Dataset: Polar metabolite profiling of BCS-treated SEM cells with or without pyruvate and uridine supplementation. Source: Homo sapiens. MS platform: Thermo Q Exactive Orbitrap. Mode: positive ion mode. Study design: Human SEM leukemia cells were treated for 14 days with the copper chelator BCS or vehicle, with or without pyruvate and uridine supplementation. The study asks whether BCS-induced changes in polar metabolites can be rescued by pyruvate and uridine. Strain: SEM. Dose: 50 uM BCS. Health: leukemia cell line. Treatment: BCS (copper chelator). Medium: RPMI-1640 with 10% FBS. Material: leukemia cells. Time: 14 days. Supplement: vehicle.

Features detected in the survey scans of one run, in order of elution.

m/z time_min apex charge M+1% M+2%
640.030 7.23 1.4e5 - - -
171.076 7.23 1.2e5 - - -
299.083 7.23 1.2e5 - - -
334.159 7.23 1.0e5 - - -
297.068 7.23 1.0e5 - - -
283.078 7.23 9.8e4 - - -
202.071 7.23 9.4e4 - - -
433.106 7.23 9.0e4 - - -
146.081 7.23 8.6e4 - - -
558.928 7.23 8.1e4 - - -
335.014 7.23 7.6e4 - - -
146.027 7.23 6.8e4 - - -
288.070 7.23 6.6e4 - - -
176.128 7.23 6.6e4 - - -
294.081 7.23 6.4e4 - - -
129.065 7.23 6.1e4 - - -
288.201 7.23 5.9e4 - - -
140.034 7.23 5.4e4 - - -
117.091 7.23 5.2e4 - - -
202.107 7.23 5.1e4 - - -
537.164 7.23 5.0e4 - - -
132.065 7.23 5.0e4 - - -
538.003 7.25 5.4e5 1 23 -
320.076 7.25 3.1e5 - - -
387.101 7.25 1.4e5 - - -
127.050 7.25 1.2e5 - - -
304.149 7.25 1.2e5 - - -
342.058 7.25 7.3e4 - - -
155.010 7.28 4.0e5 - - -
270.073 7.28 3.4e5 - - -
274.273 7.28 1.0e5 - - -
602.993 7.28 7.8e4 - - -
76.088 7.28 6.7e4 - - -
178.107 7.28 6.2e4 - - -
81.044 7.28 6.1e4 - - -
211.132 7.28 4.5e4 - - -
116.064 7.30 5.0e5 - - -
636.035 7.30 2.8e5 - - -
116.062 7.30 2.1e5 - - -
122.089 7.30 1.8e5 - - -
354.200 7.30 1.3e5 - - -
304.065 7.30 9.6e4 - - -
371.313 7.30 8.2e4 - - -
215.102 7.30 8.1e4 - - -
168.065 7.30 8.0e4 - - -
438.376 7.30 7.8e4 - - -
158.081 7.30 7.3e4 - - -
147.091 7.30 7.1e4 - - -
244.128 7.30 6.8e4 - - -
250.999 7.30 6.4e4 - - -
207.158 7.30 6.4e4 - - -
424.087 7.30 6.3e4 - - -
684.194 7.30 6.0e4 - - -
283.131 7.30 5.6e4 - - -
177.112 7.30 5.1e4 - - -
281.138 7.30 4.7e4 - - -
177.054 7.30 4.2e4 - - -
328.010 7.30 4.1e4 - - -
327.156 7.33 2.6e5 1 22 -
174.997 7.33 2.2e5 - - -
442.097 7.33 2.0e5 - - -
481.112 7.33 1.8e5 - - -
136.112 7.33 1.6e5 - - -
366.048 7.33 1.6e5 - - -
778.507 7.33 1.3e5 1 75 -
244.093 7.33 1.1e5 - - -
231.133 7.33 1.1e5 - - -
295.210 7.33 9.3e4 - - -
190.049 7.33 8.8e4 - - -
164.073 7.33 8.5e4 - - -
181.122 7.33 6.8e4 - - -
164.143 7.33 6.4e4 - - -
79.021 7.33 6.4e4 - - -
327.076 7.33 5.4e4 - - -
147.047 7.33 5.1e4 - - -
101.071 7.33 4.1e4 - - -
152.047 7.35 4.4e5 - - -
157.097 7.35 2.6e5 - - -
170.096 7.35 2.0e5 - - -
176.091 7.35 1.8e5 - - -
152.016 7.35 1.1e5 - - -
138.091 7.35 8.6e4 - - -
451.004 7.35 8.5e4 - - -
506.345 7.35 7.3e4 - - -
333.171 7.35 6.5e4 - - -
228.231 7.35 6.0e4 - - -
237.195 7.35 5.2e4 - - -
180.101 7.35 5.1e4 - - -
283.174 7.35 4.6e4 - - -
254.107 7.35 4.3e4 - - -
384.151 7.38 5.6e5 - - -
294.053 7.38 3.4e5 1 16 -
247.092 7.38 2.6e5 - - -
144.138 7.38 1.4e5 - - -
228.086 7.38 1.3e5 - - -
501.388 7.38 1.3e5 - - -
150.127 7.38 1.3e5 - - -
155.045 7.38 1.1e5 - - -
157.169 7.38 1.1e5 - - -
400.251 7.38 8.6e4 - - -
